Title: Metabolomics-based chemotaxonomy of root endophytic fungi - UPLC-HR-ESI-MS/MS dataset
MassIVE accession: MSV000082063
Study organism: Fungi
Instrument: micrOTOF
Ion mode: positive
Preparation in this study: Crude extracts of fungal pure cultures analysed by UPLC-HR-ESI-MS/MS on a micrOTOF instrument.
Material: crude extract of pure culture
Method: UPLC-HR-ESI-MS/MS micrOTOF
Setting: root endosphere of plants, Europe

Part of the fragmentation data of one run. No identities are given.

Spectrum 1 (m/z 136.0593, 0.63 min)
131.9688,1.000
131.9761,0.767
131.9615,0.600

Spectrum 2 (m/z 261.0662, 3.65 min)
145.0680,1.000
145.0604,0.978
100.9248,0.889
148.9953,0.889
201.0873,0.800
145.0527,0.778
145.0757,0.711
163.0969,0.711
100.9311,0.689
185.0565,0.689
234.0568,0.689
141.9563,0.667
95.0475,0.645
113.0663,0.645

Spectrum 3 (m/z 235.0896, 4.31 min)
189.0869,1.000
174.0626,0.731
135.0803,0.398
177.0498,0.316
165.0493,0.311
117.0651,0.300
129.0667,0.256
192.0678,0.234
205.0785,0.234
220.0673,0.212
159.0347,0.209
130.0715,0.201
203.0916,0.201
115.0536,0.198

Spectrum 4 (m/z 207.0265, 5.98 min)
190.9955,1.000
95.0908,0.470
95.0846,0.380
95.0970,0.310
123.0490,0.300
121.0075,0.290
151.0177,0.290
197.9655,0.290
117.9807,0.250
162.9591,0.230
191.9886,0.180
95.0785,0.160
95.1032,0.160
105.0623,0.140

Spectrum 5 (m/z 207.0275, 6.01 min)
165.0004,1.000
190.9955,0.919
104.0493,0.865
118.0428,0.811
115.0536,0.703
135.0434,0.595
135.9971,0.514

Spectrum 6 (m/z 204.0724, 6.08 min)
109.0641,1.000
143.9991,0.967
111.0629,0.933
175.0779,0.867
105.0623,0.767
191.9622,0.767
113.9527,0.667
149.0884,0.667
104.9582,0.433

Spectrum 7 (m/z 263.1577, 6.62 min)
161.0514,1.000
104.0363,0.952
141.9563,0.714
161.0433,0.714
161.0594,0.714
104.0428,0.698
113.9594,0.683
104.0299,0.667
141.9488,0.635
100.9503,0.619
168.0738,0.571
100.9439,0.540
162.0442,0.540
163.0726,0.540

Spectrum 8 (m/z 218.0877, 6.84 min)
133.0947,1.000
148.9876,0.655
145.0374,0.586
105.0623,0.552
110.9959,0.362
131.0584,0.362
111.0361,0.345
165.0493,0.310
116.8727,0.241

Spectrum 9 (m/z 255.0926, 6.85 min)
141.0347,1.000
141.0272,0.824
179.1092,0.662
98.0993,0.603
96.0718,0.559
98.0930,0.559
141.0423,0.559
179.1007,0.515
236.0822,0.500
114.9787,0.427
179.1177,0.427
236.0724,0.427
95.1032,0.397
96.0781,0.397

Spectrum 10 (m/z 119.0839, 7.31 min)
103.0541,1.000
103.0476,0.800
103.0605,0.500

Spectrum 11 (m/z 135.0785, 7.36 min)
105.7600,1.000

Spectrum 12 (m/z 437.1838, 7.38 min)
411.6753,1.000
119.0801,0.965
437.1863,0.440
411.7527,0.379
170.0970,0.302
266.8965,0.259
167.0297,0.241
228.1579,0.233
332.9763,0.233
263.0817,0.207
135.0729,0.198
181.1037,0.198
369.1753,0.198
254.0443,0.172
